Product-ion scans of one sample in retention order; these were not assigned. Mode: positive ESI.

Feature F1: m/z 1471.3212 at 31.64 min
619.8948:316 662.7427:364 772.5431:223 825.5635:850 859.0865:494 968.4916:216 1005.3409:218 1158.0676:358 1172.0181:488 1214.2686:323 1309.7253:799 1435.2552:284 1452.5325:403 1453.5338:999

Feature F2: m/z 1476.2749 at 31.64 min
1470.5193:402 1471.1927:411 1471.5350:560 1472.0428:475 1472.2111:377 1472.3798:570 1472.5560:498 1472.7184:435 1472.8959:635 1473.0649:523 1473.2330:608 1473.4144:621 1473.5757:725 1473.7446:635 1473.9242:740 1474.0892:696 1474.2566:767 1474.4424:999 1474.5969:843

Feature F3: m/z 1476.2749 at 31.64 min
588.5978:79 613.5795:83 646.6929:121 750.5026:82 964.0887:65 1009.1071:67 1010.8781:90 1050.4928:81 1080.0715:133 1096.1899:80 1162.8633:70 1166.3787:76 1222.2007:127 1236.7467:71 1278.1567:74 1315.5320:999 1316.4620:513 1317.2058:157 1317.8269:105 1338.0258:64 1351.7035:81 1357.5333:132 1409.1926:123 1411.3838:125 1417.4061:74 1446.6052:105 1459.8518:389 1460.6748:279

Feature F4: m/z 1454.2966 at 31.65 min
591.5809:54 622.5073:34 646.7839:34 722.9760:32 763.8215:41 789.5223:39 841.6157:52 847.0500:110 847.8862:40 876.5930:43 1025.7288:38 1040.7560:42 1057.7491:36 1062.7570:43 1113.7865:34 1127.5260:41 1136.2722:36 1183.1891:38 1313.8944:55 1363.9404:80 1391.6254:42 1394.8477:44 1396.2146:42 1419.2051:32 1435.4471:43 1436.1555:514 1437.2222:66 1454.3165:999

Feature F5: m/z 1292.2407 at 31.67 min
551.6672:127 553.5995:207 555.6443:55 569.6187:103 571.6063:61 607.7070:66 609.6642:152 611.7130:127 627.6614:144 629.6675:121 643.7295:52 645.7235:230 647.7869:50 663.6877:101 665.7924:68 683.8031:165 685.7145:68 701.6586:305 703.6244:43 719.7048:284 721.7650:65 737.7097:531 1200.2020:160 1218.2764:298 1236.3534:68 1238.3258:53 1256.3430:281 1274.2649:999

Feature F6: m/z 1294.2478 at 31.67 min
552.5789:87 553.5968:83 554.6553:90 555.6443:63 610.5633:65 611.7440:75 628.6495:76 629.6851:67 630.6924:75 645.7422:59 646.6717:76 647.6548:81 684.6661:82 701.4794:76 702.6731:167 703.6870:132 719.6696:66 720.6914:140 721.7153:66 737.6666:102 738.7299:210 739.7910:145 1202.1959:114 1220.1418:279 1240.2737:79 1258.2555:222 1276.2125:999 1294.2402:146

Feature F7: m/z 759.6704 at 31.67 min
355.3000:42 384.3252:999 401.3517:495 665.5964:123 759.6649:129

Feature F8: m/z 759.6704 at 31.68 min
665.6650:304 683.6714:407 701.6628:999

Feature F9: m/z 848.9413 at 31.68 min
534.5970:13 535.5996:36 536.6039:18 577.6464:5 590.6593:21 591.6628:71 592.6661:43 595.6561:5 829.9289:36 830.9327:45 831.9315:7 848.9408:999

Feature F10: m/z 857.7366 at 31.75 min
429.2830:48 441.3580:999 443.3768:180 591.4334:795 593.4756:108 839.8386:166

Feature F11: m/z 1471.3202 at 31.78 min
412.3316:145 858.9308:102 901.9314:92 917.6753:206 929.0374:119 936.6768:119 957.8899:137 1003.3240:110 1058.8678:79 1059.9448:90 1124.6271:233 1161.9575:68 1250.3813:97 1269.5459:72 1310.2531:225 1370.0847:85 1385.5341:130 1410.4800:68 1413.8512:222 1414.7820:162 1423.5460:94 1438.5547:90 1440.5582:84 1450.4795:83 1454.3242:710 1455.2822:318 1463.6124:154 1471.3201:999

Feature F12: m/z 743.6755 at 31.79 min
667.6196:641 674.3240:133 675.4530:61 685.6102:999 725.4556:137

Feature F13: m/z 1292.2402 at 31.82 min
551.6058:127 553.6440:138 555.7537:83 567.5963:48 569.5935:73 607.7112:61 609.7352:129 611.6368:117 627.6455:170 629.6321:92 643.6709:48 645.5939:173 647.6620:50 663.6027:79 665.6183:68 683.7222:152 685.7266:42 701.7050:258 703.7627:59 719.6999:296 721.8190:68 737.7139:375 1200.2708:183 1218.3911:282 1238.3992:55 1256.2207:197 1274.2775:999 1292.2581:354

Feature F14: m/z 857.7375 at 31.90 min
151.0751:148 165.0907:999 175.0751:277 177.0907:141 179.1063:425 189.0905:85 191.1062:57 203.1062:48 205.1218:61 217.1217:46 219.1374:80 441.3721:507 443.3873:161 591.4399:116 839.8553:96

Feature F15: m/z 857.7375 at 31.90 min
415.3806:45 429.3719:40 441.3989:999 443.4093:206 591.4664:869 593.5242:109 839.8993:240

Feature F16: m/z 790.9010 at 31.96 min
789.8958:862 790.1252:5 790.1845:6 790.2508:7 790.3142:6 790.3893:7 790.4368:6 790.5203:7 790.5898:8 790.6855:12 790.8981:999 791.1927:7 791.2563:6 791.3252:6 791.3943:6

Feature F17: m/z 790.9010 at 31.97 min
790.1093:999 790.9191:530

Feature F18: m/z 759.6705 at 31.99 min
665.6534:294 683.6735:436 701.6684:999

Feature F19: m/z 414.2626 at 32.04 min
215.9820:151 255.2849:46 283.2829:37 395.3461:356 396.2520:837 397.2537:533 414.2659:999

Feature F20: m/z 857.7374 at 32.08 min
151.0750:136 165.0906:999 175.0750:271 177.0907:150 179.1063:420 189.0907:77 191.1063:71 205.1218:74 217.1218:45 219.1374:79 325.1431:48 441.3719:455 443.3871:142 591.4406:111

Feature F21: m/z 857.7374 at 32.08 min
441.3762:999 443.3960:187 590.5971:49 591.4702:862 593.4510:114 839.7180:290 840.6627:48

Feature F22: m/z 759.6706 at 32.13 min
665.6495:298 683.6678:410 701.6724:999

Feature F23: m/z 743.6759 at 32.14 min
667.6595:733 674.3375:153 675.3326:71 685.6183:999 725.5994:116 726.5172:44

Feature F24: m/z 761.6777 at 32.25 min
495.3801:41 666.6882:72 667.6891:280 684.8469:115 685.6996:407 702.8215:286 703.7184:999 743.5999:108

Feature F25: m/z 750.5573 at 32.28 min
464.5263:127 465.5250:57 492.7445:127 493.5890:320 494.6553:94 520.5955:535 624.3792:81 649.7616:56 663.4504:522 680.4679:66 681.3439:190 682.3457:160 687.8516:62 690.5613:57 691.5039:68 692.5041:122 694.3594:91 706.6414:131 714.4928:97 715.6874:61 718.5186:66 721.2378:88 722.2285:124 731.8947:585 732.6113:999 733.4917:298 734.2554:58 741.6954:192

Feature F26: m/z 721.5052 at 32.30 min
654.4262:62 663.7346:49 703.9618:61 704.8721:181 705.5977:999

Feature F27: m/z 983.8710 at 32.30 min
355.2986:85 384.3251:999 401.3514:427 665.5960:64

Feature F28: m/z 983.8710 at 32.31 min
665.6758:624 683.6929:254 915.4476:42 947.9143:310 965.9373:999

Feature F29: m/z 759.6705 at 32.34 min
665.6718:309 683.6565:422 701.6668:999

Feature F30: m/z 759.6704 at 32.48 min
665.6593:318 683.6710:452 701.6601:999 702.4476:53

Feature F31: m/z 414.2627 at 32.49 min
216.0472:203 255.1892:44 256.1279:43 395.3896:396 396.3015:999 397.2734:595

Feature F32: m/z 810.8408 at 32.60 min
809.8633:7 810.3358:5 810.4066:6 810.4724:7 810.5443:6 810.6038:6 810.8408:999 811.1348:6 811.2048:6 811.2739:6

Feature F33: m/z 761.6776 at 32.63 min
666.6839:79 667.6598:309 684.7492:125 685.6776:429 702.0919:47 702.8636:326 703.6843:999 743.5547:138

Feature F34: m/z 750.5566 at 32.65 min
482.5312:56 483.4713:95 596.7271:44 607.4614:51 610.6048:54 649.7486:96 663.4810:497 664.3916:57 665.9093:60 668.6064:59 681.4050:142 682.3781:127 690.6283:55 692.6131:188 694.5609:58 704.3715:77 705.6553:74 706.5964:75 708.8571:68 714.4626:117 715.7404:65 720.2458:91 722.4119:138 723.7172:61 731.9127:310 732.6444:999 733.6581:328 741.4943:95

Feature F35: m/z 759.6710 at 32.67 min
665.6309:300 683.6386:404 701.6256:999 702.3911:40

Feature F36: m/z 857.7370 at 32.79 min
151.0750:161 165.0906:999 175.0750:253 177.0905:166 179.1063:396 189.0908:99 191.1063:74 203.1064:46 205.1221:63 219.1375:66 325.1430:59 415.3557:43 441.3718:531 443.3871:138 591.4388:132

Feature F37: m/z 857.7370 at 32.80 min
415.4549:41 441.3840:999 443.4346:191 590.6558:51 591.5193:783 593.4841:124 839.7675:159

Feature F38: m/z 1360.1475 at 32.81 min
441.3447:94 590.5916:56 591.5378:74 855.6680:194 856.7496:501 857.8050:527 858.8433:999 873.9157:208 874.8569:353 932.8217:64 1199.0355:41 1301.3499:96 1303.0580:788 1303.8871:57 1325.0422:50 1331.5485:46 1342.3510:200 1343.3599:507 1351.8220:41

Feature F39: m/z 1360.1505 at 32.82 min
441.4115:122 589.4940:58 591.4380:93 855.7961:538 857.8062:999 873.7286:653 931.9106:49 1284.1321:48 1300.0378:86 1301.2649:59 1302.2510:550 1324.3955:71 1341.5055:144 1342.3369:289

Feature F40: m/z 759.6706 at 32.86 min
665.6530:293 683.6350:399 701.6436:999

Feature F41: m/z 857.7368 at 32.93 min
151.0750:146 165.0906:999 175.0750:259 177.0906:143 179.1062:413 189.0905:84 191.1061:70 203.1059:41 205.1219:71 217.1218:51 219.1376:79 325.1429:40 441.3718:535 443.3867:173 591.4393:116

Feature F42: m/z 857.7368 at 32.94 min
415.4199:43 441.3794:999 443.4348:184 590.5735:43 591.5034:763 593.5262:104 839.7191:99

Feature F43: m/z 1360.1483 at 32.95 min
441.4062:45 589.4382:50 591.5043:66 855.1627:65 855.8352:542 857.1580:89 857.7804:999 873.7830:391 1300.1348:64 1300.9854:41 1302.1029:462 1342.0176:212 1342.8418:78

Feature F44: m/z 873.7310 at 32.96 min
439.3273:108 441.3897:152 443.4645:47 457.4412:62 578.7523:59 589.5073:102 590.8889:67 591.5375:293 593.6254:59 606.8525:40 607.4670:280 787.3994:62 805.4078:189 837.5829:51 855.6993:999 856.8881:401

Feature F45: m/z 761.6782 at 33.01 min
666.6375:66 667.6583:295 684.8312:105 685.7015:385 702.6329:267 703.6517:999 743.5577:106

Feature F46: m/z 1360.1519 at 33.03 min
441.3801:77 590.5322:64 592.5187:78 593.5342:53 855.7926:196 856.7692:736 857.7645:999 858.8071:837 859.8993:706 873.9161:162 874.9010:369 875.8195:235 933.8180:65 1122.2053:55 1199.9905:53 1285.5288:54 1286.2936:106 1299.9496:55 1301.6929:133 1302.4067:194 1303.2596:227 1304.2375:670 1318.2472:64 1325.6947:92 1326.5702:72 1343.2213:121 1344.1139:894 1345.0974:190

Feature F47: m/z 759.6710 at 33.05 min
665.6415:313 683.6620:438 701.6404:999

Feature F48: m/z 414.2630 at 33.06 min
216.0172:233 217.0737:46 241.2398:45 297.2644:69 395.3354:352 396.2560:999 397.2649:565

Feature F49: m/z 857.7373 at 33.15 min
111.1164:40 151.0750:150 165.0906:999 175.0750:313 177.0906:151 179.1063:456 189.0908:96 191.1060:75 203.1059:49 205.1218:69 217.1215:52 219.1374:70 325.1425:52 441.3717:467 443.3871:150 591.4400:113

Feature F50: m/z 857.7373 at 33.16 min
441.3839:999 443.3796:200 590.6671:56 591.5074:745 593.5012:102 839.6849:226 840.6732:55

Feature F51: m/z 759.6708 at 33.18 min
184.0739:45 355.2972:65 384.3251:999 401.3516:749 665.5963:234

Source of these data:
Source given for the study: soil microbial community
Instrument: LTQ Orbitrap Velos Pro
Method: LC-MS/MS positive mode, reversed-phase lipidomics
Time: 0 min after wet-up
Treatment: dry soil, no rewetting
Material: arid grassland soil
Data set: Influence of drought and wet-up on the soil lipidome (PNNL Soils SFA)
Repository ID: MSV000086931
